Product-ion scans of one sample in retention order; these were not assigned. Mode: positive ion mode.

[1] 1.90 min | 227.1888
strong [over 30%]: 167.041 183.013 | medium [5 to 30%]: 207.111 208.037 209.001 | weak [up to 5%]: 113.083 124.081 125.053 128.084 165.091 165.979 178.938 184.073 185.116 225.209

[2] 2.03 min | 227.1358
strong [over 30%]: 167.069 183.022 209.097 | medium [5 to 30%]: 114.071 135.103 150.976 182.148 184.000 195.209 201.854 206.802 207.077 207.890 209.868 211.866 | weak [up to 5%]: 164.948 190.001 203.042

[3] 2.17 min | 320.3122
strong [over 30%]: 290.080 | medium [5 to 30%]: 109.096 161.977 189.975 206.897 219.147 222.818 232.157 272.073 283.162 288.946 291.041 297.892 301.011 301.172 302.225 304.158 307.993

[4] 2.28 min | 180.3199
strong [over 30%]: 153.040 155.899 156.144 158.955 159.997 160.892 | medium [5 to 30%]: 120.020 134.083 164.857 165.993

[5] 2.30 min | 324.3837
strong [over 30%]: 114.091 192.998 289.055 306.056 | medium [5 to 30%]: 156.062 157.803 165.064 189.022 279.047 280.928 282.045 287.137 292.996 300.926 301.892 305.038 307.051 308.026

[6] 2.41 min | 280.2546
strong [over 30%]: 180.010 | medium [5 to 30%]: 153.035 182.060 249.034 | weak [up to 5%]: 120.057 139.140 147.967 148.947 149.975 167.962 204.838 205.100 230.078 248.015 252.132 262.047 264.959

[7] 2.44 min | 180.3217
strong [over 30%]: 120.057 123.089 153.068 159.799 160.881 | medium [5 to 30%]: 122.004 139.074 147.997 149.928 156.803 160.118 164.960 169.803

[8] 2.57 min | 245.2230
strong [over 30%]: 120.036 217.151 227.058 | medium [5 to 30%]: 153.972 171.033 183.009 186.185 188.956 189.960 195.992 199.013 202.901 211.169 225.009 226.024 228.078 228.960 230.009

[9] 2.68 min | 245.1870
strong [over 30%]: 120.055 217.108 | medium [5 to 30%]: 102.135 134.995 141.053 159.053 167.022 175.155 182.989 199.002 199.943 201.180 215.039 222.787 225.129 226.209 227.100 242.991

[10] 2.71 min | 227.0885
strong [over 30%]: 167.019 183.056 208.990 | medium [5 to 30%]: 121.053 134.117 148.977 181.105 191.063 207.138 | weak [up to 5%]: 137.041 163.119 165.969 170.912 180.053 183.950 192.960 198.147 209.234

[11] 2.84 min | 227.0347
strong [over 30%]: 167.035 183.026 209.047 | medium [5 to 30%]: 133.104 148.969 153.119 165.053 175.008 191.073 206.862 207.937 | weak [up to 5%]: 100.115 137.022 151.123 166.194 184.936 201.878 209.928

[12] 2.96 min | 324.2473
strong [over 30%]: 114.097 289.061 306.091 | medium [5 to 30%]: 156.076 193.019 282.053 290.033 307.039 | weak [up to 5%]: 111.093 115.130 139.060 165.014 246.998 270.947 282.979 304.049 304.269 308.016

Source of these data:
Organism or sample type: Fungi
Acquired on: amaZon X
Preparation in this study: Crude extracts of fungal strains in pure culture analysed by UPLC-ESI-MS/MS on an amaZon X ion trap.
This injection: method: UPLC-ESI-MS/MS, amaZon X; material: crude extract of pure fungal culture; setting: root endosphere isolate
Study: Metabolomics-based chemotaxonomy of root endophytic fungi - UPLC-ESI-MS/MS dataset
